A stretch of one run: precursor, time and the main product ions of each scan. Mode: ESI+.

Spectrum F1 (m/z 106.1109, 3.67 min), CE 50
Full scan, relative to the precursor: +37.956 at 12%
# mz	Relative intensity
47.038	3.8
60.081	16.4
61.084	5.0
85.974	3.1
106.112	100.0

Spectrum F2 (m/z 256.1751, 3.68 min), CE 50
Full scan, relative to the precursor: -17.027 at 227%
# mz	Relative intensity
94.780	100.0

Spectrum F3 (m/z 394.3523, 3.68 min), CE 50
# mz	Relative intensity
141.362	44.0
194.011	44.9
394.347	100.0

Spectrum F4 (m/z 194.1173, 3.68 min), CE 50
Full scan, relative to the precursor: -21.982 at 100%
# mz	Relative intensity
58.065	41.2
81.885	38.2
135.044	100.0
194.118	68.7

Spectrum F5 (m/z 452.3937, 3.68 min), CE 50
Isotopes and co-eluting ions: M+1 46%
# mz	Relative intensity
60.946	86.5
89.059	100.0
146.940	81.2
205.240	87.9
399.834	85.1

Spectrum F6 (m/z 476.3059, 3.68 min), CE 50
# mz	Relative intensity
65.310	89.9
110.975	98.0
119.268	88.8
399.480	94.4
472.889	100.0

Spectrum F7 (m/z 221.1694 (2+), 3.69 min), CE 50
# mz	Relative intensity
57.070	5.9
58.065	96.4
62.060	22.3
67.054	4.6
81.070	36.4
84.081	14.2
85.065	4.8
95.085	7.6
101.024	3.5
102.091	100.0
123.117	58.2
128.107	4.3
140.144	7.1
221.169	35.3
258.170	50.0
302.195	10.6
380.279	9.6

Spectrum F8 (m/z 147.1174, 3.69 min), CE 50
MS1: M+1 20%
# mz	Relative intensity
60.081	33.4
64.927	16.0
88.044	14.4
123.964	22.0
147.118	100.0

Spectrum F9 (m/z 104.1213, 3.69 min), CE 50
# mz	Relative intensity
42.034	5.3
45.033	25.4
58.065	7.8
60.081	100.0

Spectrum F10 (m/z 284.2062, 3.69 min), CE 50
# mz	Relative intensity
53.313	100.0
64.204	75.8
72.543	79.0
81.266	67.2
88.176	87.8
102.092	77.0
107.068	80.0
116.508	72.9
116.942	81.8
122.536	88.7

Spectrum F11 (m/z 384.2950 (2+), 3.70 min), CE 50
# mz	Relative intensity
87.427	25.7
93.945	25.0
102.091	100.0
112.423	26.0
166.222	23.9
221.275	28.2
331.685	27.8
585.375	37.5
623.235	27.0
736.679	25.2

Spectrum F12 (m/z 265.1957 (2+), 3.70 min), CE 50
# mz	Relative intensity
57.070	4.0
62.060	23.2
81.070	19.9
84.081	13.7
99.044	4.4
100.579	3.3
101.024	3.2
102.091	100.0
105.777	3.0
123.117	22.7
123.427	3.8
145.049	15.0
145.373	3.1
164.610	11.1
215.152	5.4
245.733	3.4
246.134	6.0
265.196	8.6
288.228	3.4
346.222	20.4
415.653	3.5

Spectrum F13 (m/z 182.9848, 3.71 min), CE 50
# mz	Relative intensity
41.943	95.6
59.722	95.8
61.623	100.0
85.209	97.9
150.999	98.2

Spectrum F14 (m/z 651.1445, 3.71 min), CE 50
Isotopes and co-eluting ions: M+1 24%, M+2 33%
# mz	Relative intensity
70.004	30.5
140.131	34.2
273.790	34.8
482.116	36.3
483.125	60.4
497.143	71.6
498.155	43.2
557.169	61.0
615.167	100.0

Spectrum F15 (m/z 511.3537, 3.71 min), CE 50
# mz	Relative intensity
80.042	22.2
128.088	54.8
334.995	23.0
416.033	23.3
511.357	100.0

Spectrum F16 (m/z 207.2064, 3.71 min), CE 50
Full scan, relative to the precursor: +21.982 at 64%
# mz	Relative intensity
56.043	97.0
57.227	99.8
119.348	100.0
125.466	94.2
141.436	96.0

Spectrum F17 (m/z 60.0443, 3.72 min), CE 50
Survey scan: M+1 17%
# mz	Relative intensity
42.034	1.3
43.018	35.7
60.044	100.0

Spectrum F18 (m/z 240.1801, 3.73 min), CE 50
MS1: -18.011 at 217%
# mz	Relative intensity
99.536	100.0
191.705	91.4
196.674	95.9

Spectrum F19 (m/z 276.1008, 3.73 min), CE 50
# mz	Relative intensity
50.179	87.7
59.421	98.3
100.035	93.9
100.221	99.1
129.936	88.8
141.011	94.5
213.452	100.0
227.384	96.3

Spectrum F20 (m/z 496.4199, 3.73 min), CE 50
# mz	Relative intensity
53.285	100.0
89.060	97.3
103.695	88.2
109.898	98.9
407.174	96.8

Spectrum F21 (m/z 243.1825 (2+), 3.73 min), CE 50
# mz	Relative intensity
58.065	3.3
62.060	17.9
81.070	17.0
84.081	8.1
102.091	100.0
123.117	28.6
128.107	4.9
243.183	18.2
302.196	27.3
424.306	5.3

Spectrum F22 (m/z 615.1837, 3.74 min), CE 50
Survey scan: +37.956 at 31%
# mz	Relative intensity
496.149	76.7
497.155	55.1
511.931	20.2
556.172	84.0
615.183	100.0

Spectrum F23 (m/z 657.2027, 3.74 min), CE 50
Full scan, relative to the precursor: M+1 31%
# mz	Relative intensity
76.962	94.8
158.857	91.8
327.386	90.9
360.869	100.0

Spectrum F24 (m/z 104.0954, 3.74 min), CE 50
# mz	Relative intensity
42.034	5.6
45.033	23.9
58.065	9.9
60.081	100.0

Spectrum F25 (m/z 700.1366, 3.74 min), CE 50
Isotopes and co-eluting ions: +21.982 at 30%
# mz	Relative intensity
89.914	88.0
95.994	83.3
99.029	97.9
110.015	86.3
194.966	83.0
197.954	87.1
221.151	87.4
232.777	93.4
246.165	92.6
246.748	86.5
247.909	100.0
273.786	91.8
317.015	92.5
398.284	88.1
442.537	83.1
444.999	99.4
453.214	83.5
458.872	83.4
596.039	94.8
628.721	85.8
637.404	94.9
670.490	92.2

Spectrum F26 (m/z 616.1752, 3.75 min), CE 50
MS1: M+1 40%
# mz	Relative intensity
467.095	2.7
468.103	6.2
481.109	3.2
482.118	9.3
483.126	15.9
496.136	4.7
497.142	56.2
498.150	85.8
557.163	84.2
616.176	100.0

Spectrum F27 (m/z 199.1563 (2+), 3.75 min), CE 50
# mz	Relative intensity
53.938	8.5
58.065	100.0
61.676	8.9
74.097	39.0
76.697	8.6
81.070	25.3
100.076	10.0
120.288	9.7
123.117	29.6
199.156	10.8
233.318	9.6
258.170	32.5
378.524	10.1

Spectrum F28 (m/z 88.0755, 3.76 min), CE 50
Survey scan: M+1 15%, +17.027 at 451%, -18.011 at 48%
# mz	Relative intensity
70.065	47.5
83.584	19.0
88.076	100.0

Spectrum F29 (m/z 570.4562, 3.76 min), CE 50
# mz	Relative intensity
63.902	96.4
69.929	88.7
89.060	100.0
432.431	91.0

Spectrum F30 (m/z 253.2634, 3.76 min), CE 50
# mz	Relative intensity
70.350	23.5
196.228	22.6
235.932	22.6
253.264	100.0

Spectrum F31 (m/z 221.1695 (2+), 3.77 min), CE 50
# mz	Relative intensity
57.070	5.4
58.065	100.0
62.060	25.6
67.054	3.6
81.070	38.3
84.081	13.5
85.065	4.3
95.085	7.1
102.091	95.5
123.117	61.3
128.107	3.7
140.143	4.4
221.170	35.0
258.170	54.0
259.174	4.6
302.196	11.9
380.279	10.0

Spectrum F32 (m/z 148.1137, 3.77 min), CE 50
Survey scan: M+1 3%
# mz	Relative intensity
45.033	11.5
60.081	26.8
89.040	12.1
146.017	1.8
148.114	100.0

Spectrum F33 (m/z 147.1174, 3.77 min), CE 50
# mz	Relative intensity
45.033	14.8
60.081	26.7
64.927	20.8
123.964	21.6
147.117	100.0

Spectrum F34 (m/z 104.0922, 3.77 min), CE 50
# mz	Relative intensity
42.034	4.4
45.033	26.4
58.065	9.4
60.081	100.0

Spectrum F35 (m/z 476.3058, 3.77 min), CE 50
# mz	Relative intensity
68.513	85.0
90.704	81.1
94.254	95.3
120.255	85.1
140.162	100.0
225.783	84.9

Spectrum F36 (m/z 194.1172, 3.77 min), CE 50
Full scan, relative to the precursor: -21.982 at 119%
# mz	Relative intensity
56.188	45.5
62.540	35.8
71.353	41.5
88.895	37.1
135.044	100.0
187.146	51.6

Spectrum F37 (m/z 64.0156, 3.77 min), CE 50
# mz	Relative intensity
42.309	90.9
57.766	100.0

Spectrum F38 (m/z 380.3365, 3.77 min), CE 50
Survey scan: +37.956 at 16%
# mz	Relative intensity
58.065	100.0
75.942	27.7
123.116	30.6
148.119	26.6
196.198	29.3
211.192	33.1

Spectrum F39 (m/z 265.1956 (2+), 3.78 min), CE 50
# mz	Relative intensity
57.070	6.9
62.060	23.5
67.054	6.5
81.070	20.9
84.081	14.0
85.065	3.5
102.091	100.0
123.117	27.1
128.107	4.7
145.050	17.2
146.098	6.3
164.609	8.2
246.133	6.2
265.194	12.0
302.197	6.1
328.194	4.5
346.223	22.3
468.330	6.3

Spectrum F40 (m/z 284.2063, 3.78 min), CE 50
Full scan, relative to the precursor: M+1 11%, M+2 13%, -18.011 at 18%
# mz	Relative intensity
55.418	99.0
102.996	100.0
172.506	85.0

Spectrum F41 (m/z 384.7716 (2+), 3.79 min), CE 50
# mz	Relative intensity
83.578	18.1
86.228	17.3
102.091	100.0
124.732	15.6
144.239	16.3
149.779	14.9
197.628	17.7
263.205	15.5
573.827	17.4

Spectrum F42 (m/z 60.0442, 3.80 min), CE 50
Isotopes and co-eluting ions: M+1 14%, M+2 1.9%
# mz	Relative intensity
42.034	1.1
43.018	36.7
60.044	100.0

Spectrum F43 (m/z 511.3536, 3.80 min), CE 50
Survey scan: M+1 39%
# mz	Relative intensity
84.081	32.0
102.092	16.7
128.087	87.3
346.793	15.8
511.355	100.0

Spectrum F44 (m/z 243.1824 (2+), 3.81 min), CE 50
# mz	Relative intensity
62.060	17.1
81.070	16.0
84.081	7.9
95.085	3.0
102.091	100.0
123.117	28.5
128.107	4.1
243.183	19.3
302.196	28.8
424.306	5.1

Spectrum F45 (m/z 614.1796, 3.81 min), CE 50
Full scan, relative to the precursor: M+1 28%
# mz	Relative intensity
356.952	10.1
480.120	9.9
481.134	20.8
495.146	61.4
496.154	79.6
496.563	7.7
555.168	89.6
614.179	100.0

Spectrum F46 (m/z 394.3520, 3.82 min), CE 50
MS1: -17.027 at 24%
# mz	Relative intensity
80.221	78.9
87.412	86.0
97.778	78.4
109.620	82.4
204.056	83.0
221.615	100.0
384.666	80.0

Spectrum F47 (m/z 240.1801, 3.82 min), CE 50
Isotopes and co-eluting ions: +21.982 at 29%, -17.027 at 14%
# mz	Relative intensity
53.229	100.0
63.525	89.2
200.169	99.8

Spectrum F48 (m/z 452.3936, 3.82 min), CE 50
# mz	Relative intensity
52.757	83.7
58.655	99.4
94.902	100.0
153.330	89.2

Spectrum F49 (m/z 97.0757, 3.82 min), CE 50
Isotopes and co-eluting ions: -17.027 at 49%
# mz	Relative intensity
82.158	12.6
97.076	100.0

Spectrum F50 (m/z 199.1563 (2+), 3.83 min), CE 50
# mz	Relative intensity
58.065	100.0
58.564	4.1
63.163	4.0
64.888	4.5
73.061	4.4
74.096	16.9
81.070	19.9
96.927	4.4
109.996	3.9
123.117	26.0
129.907	5.5
190.996	4.0
199.157	9.8
207.932	4.3
208.217	4.3
258.170	24.3

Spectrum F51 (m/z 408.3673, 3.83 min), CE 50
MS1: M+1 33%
# mz	Relative intensity
90.219	54.2
98.594	53.8
174.429	52.8
228.424	100.0

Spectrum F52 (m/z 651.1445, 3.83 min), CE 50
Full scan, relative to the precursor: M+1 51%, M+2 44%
# mz	Relative intensity
72.076	36.8
96.034	38.5
96.043	35.4
482.115	60.2
483.127	48.8
497.148	97.6
498.148	74.0
557.161	78.0
615.174	100.0
651.145	87.7

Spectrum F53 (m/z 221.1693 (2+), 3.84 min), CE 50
# mz	Relative intensity
57.070	4.4
58.065	95.8
62.060	26.2
67.054	5.7
81.070	39.6
84.081	15.5
85.065	3.5
95.085	6.2
102.091	100.0
123.117	57.4
128.107	3.8
140.143	5.5
221.170	33.7
258.170	58.1
259.172	3.8
302.196	10.5
380.279	10.9

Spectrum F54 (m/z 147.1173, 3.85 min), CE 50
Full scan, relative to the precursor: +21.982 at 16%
# mz	Relative intensity
45.033	14.9
60.081	25.3
64.927	27.5
111.868	13.4
123.965	39.2
147.117	100.0

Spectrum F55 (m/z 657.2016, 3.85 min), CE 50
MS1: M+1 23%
# mz	Relative intensity
165.890	100.0
194.800	79.3
564.632	78.9
634.209	85.8

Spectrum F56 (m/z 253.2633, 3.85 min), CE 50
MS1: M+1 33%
# mz	Relative intensity
66.199	22.1
91.031	19.1
102.569	20.8
160.601	21.0
198.975	20.4
203.495	19.3
253.263	100.0

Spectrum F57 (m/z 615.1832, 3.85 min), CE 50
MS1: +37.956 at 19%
# mz	Relative intensity
67.019	21.4
76.028	17.2
133.159	21.3
257.216	25.3
294.807	17.6
496.153	63.0
497.156	79.6
538.113	17.7
556.172	84.1
615.181	100.0

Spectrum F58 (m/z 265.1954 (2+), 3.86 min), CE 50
# mz	Relative intensity
57.070	6.0
62.060	18.6
81.070	21.1
84.081	12.7
85.065	5.9
88.056	4.1
95.086	4.3
102.091	100.0
123.117	30.3
128.087	3.4
128.107	3.6
145.049	13.6
146.098	10.2
164.610	3.5
215.152	9.3
246.134	11.7
265.194	9.7
302.197	5.3
328.193	9.9
346.222	14.7
368.239	3.2
468.335	4.9

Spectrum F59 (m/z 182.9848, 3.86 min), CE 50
# mz	Relative intensity
46.836	73.2
55.903	94.6
113.963	100.0

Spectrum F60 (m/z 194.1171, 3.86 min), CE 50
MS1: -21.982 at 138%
# mz	Relative intensity
62.990	27.2
107.049	38.9
121.979	31.7
135.044	100.0
194.117	68.9

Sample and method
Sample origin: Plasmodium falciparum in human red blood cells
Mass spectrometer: Thermo Orbitrap Exploris 240
Run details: strain: PfD7-GFP; material: red blood cells; health: infected; time: 8 h; treatment: vehicle (DMSO); chromatography: HILIC; Atlantis Premier BEH Z-HILIC (100 x 2.1mm, 1.7um)
Study: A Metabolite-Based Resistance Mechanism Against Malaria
